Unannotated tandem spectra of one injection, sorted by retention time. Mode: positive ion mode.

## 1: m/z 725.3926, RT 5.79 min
strong (>30%): 725.3893
weak (<5%): 725.4984 725.5480

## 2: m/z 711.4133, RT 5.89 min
strong (>30%): 711.4103
weak (<5%): 711.5649

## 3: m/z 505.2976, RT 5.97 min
strong (>30%): 505.2967

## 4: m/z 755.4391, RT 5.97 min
strong (>30%): 755.4368
weak (<5%): 89.0589 349.1815 393.2073 437.2306

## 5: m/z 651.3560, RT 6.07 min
strong (>30%): 651.3536

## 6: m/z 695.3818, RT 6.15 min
strong (>30%): 695.3792

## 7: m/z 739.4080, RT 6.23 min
strong (>30%): 739.4058
weak (<5%): 739.5184 739.5698

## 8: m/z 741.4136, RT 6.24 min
strong (>30%): 740.4083 741.4110
weak (<5%): 741.5245 741.5760

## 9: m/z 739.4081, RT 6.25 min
strong (>30%): 739.4052

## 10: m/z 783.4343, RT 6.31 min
strong (>30%): 783.4308

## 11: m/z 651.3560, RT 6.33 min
strong (>30%): 651.3529
weak (<5%): 650.3486 651.4879

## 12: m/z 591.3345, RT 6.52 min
strong (>30%): 591.3329

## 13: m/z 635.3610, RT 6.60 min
strong (>30%): 635.3585

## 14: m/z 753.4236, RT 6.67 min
strong (>30%): 753.4208

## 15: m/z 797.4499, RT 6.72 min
strong (>30%): 797.4468
weak (<5%): 797.5738 797.6304

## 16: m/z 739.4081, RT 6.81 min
strong (>30%): 739.4052

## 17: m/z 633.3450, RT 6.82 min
strong (>30%): 633.3423

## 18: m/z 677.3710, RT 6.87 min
strong (>30%): 677.3679
weak (<5%): 184.0735

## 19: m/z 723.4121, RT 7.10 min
strong (>30%): 723.4092
weak (<5%): 723.5692

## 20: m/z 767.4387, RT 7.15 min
strong (>30%): 767.4351
weak (<5%): 767.5535 767.6086

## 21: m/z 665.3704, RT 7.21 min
strong (>30%): 665.3687

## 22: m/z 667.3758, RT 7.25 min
strong (>30%): 666.3721 667.3757

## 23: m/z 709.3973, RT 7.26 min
strong (>30%): 709.3953
weak (<5%): 507.2753

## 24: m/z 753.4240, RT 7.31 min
strong (>30%): 753.4213
weak (<5%): 753.5905

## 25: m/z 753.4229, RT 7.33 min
strong (>30%): 753.4208
weak (<5%): 551.2974

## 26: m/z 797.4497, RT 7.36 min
strong (>30%): 797.4467
weak (<5%): 797.5733 797.6299

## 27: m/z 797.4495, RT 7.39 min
strong (>30%): 797.4455
weak (<5%): 225.1491

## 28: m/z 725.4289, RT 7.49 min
strong (>30%): 725.4255

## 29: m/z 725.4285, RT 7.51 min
strong (>30%): 725.4260
weak (<5%): 725.5862

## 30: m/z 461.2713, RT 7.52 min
strong (>30%): 461.2688
medium (5-30%): 460.2573

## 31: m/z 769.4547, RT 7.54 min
strong (>30%): 769.4520

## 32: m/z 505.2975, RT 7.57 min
strong (>30%): 505.2953
medium (5-30%): 504.2812

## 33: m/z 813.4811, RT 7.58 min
strong (>30%): 813.4779
weak (<5%): 813.6087 813.6665

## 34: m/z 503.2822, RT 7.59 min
strong (>30%): 503.2801

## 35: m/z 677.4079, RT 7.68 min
strong (>30%): 677.4048
weak (<5%): 481.2582

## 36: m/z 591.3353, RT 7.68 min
strong (>30%): 591.3322

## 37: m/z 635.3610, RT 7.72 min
strong (>30%): 635.3584

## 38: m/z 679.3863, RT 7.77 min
strong (>30%): 679.3838

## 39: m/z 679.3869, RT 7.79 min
strong (>30%): 679.3842

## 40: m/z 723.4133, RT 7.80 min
strong (>30%): 723.4099

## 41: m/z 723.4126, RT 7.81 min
strong (>30%): 723.4108

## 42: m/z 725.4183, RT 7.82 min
strong (>30%): 725.4197
weak (<5%): 62.0406 122.0907 128.1154 220.1800

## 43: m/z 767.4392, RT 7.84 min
strong (>30%): 767.4361

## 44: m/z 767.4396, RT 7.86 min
strong (>30%): 767.4470
weak (<5%): 767.6509

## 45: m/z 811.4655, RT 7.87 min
strong (>30%): 811.4623

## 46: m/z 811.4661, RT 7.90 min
strong (>30%): 811.4721
weak (<5%): 50.0434 54.0734 89.0593 98.1376 133.0853 135.0349 161.0958 184.0723 199.1322 201.8257 202.9612 245.7454 249.0897 319.2257 333.2005 518.4469 794.2689

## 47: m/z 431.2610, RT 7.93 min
strong (>30%): 431.2594
medium (5-30%): 430.2109

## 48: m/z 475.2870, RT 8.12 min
strong (>30%): 475.2838
weak (<5%): 331.1709

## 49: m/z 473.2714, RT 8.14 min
strong (>30%): 473.2701
weak (<5%): 331.1716

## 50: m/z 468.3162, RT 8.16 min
strong (>30%): 257.1736
medium (5-30%): 62.8843 147.1170 155.8542 161.9645 173.9251 184.0738 205.1698 300.9710 301.9753 336.7465 370.0169 432.2193 455.9982
weak (<5%): 95.9860 119.8548

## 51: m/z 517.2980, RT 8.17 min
strong (>30%): 517.2962

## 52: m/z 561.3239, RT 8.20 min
strong (>30%): 561.3220

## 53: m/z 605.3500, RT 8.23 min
strong (>30%): 605.3484

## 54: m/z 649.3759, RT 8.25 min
strong (>30%): 649.3739

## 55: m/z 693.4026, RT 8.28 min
strong (>30%): 693.3993
weak (<5%): 691.4606

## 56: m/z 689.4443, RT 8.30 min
strong (>30%): 689.4413
weak (<5%): 73.0299 178.2216 254.2636

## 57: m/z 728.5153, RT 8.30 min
strong (>30%): 52.9069 84.0066 99.9183 118.1443 119.8841 155.1491 177.9009 200.7921 219.8247 226.8297 236.1560 248.2997 323.2578 338.7164 339.7123 357.7434 378.2784 379.8913 457.9911

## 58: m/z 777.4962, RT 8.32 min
strong (>30%): 777.4927

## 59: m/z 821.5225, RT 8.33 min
strong (>30%): 821.5192
weak (<5%): 507.2709

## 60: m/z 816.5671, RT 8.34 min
strong (>30%): 104.1066 174.1622 223.0622 268.9550 271.8764 280.9195 319.9592 323.2577 397.3449 408.9025 434.3781 524.3144 743.2365 813.9223

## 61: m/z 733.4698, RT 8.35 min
strong (>30%): 733.4671
weak (<5%): 733.5787 733.6298

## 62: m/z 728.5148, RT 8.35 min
strong (>30%): 323.2561
medium (5-30%): 89.0594 305.2457
weak (<5%): 67.9178 126.9441 133.0853 241.1402 258.9429 281.0971 313.8229 314.3208 352.8163 401.4036 450.3515 471.4562 547.8484 574.8412 661.4948

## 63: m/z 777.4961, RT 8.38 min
strong (>30%): 777.4935
weak (<5%): 479.2432

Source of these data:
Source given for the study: environmental samples
MS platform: LTQ Orbitrap Elite
Material: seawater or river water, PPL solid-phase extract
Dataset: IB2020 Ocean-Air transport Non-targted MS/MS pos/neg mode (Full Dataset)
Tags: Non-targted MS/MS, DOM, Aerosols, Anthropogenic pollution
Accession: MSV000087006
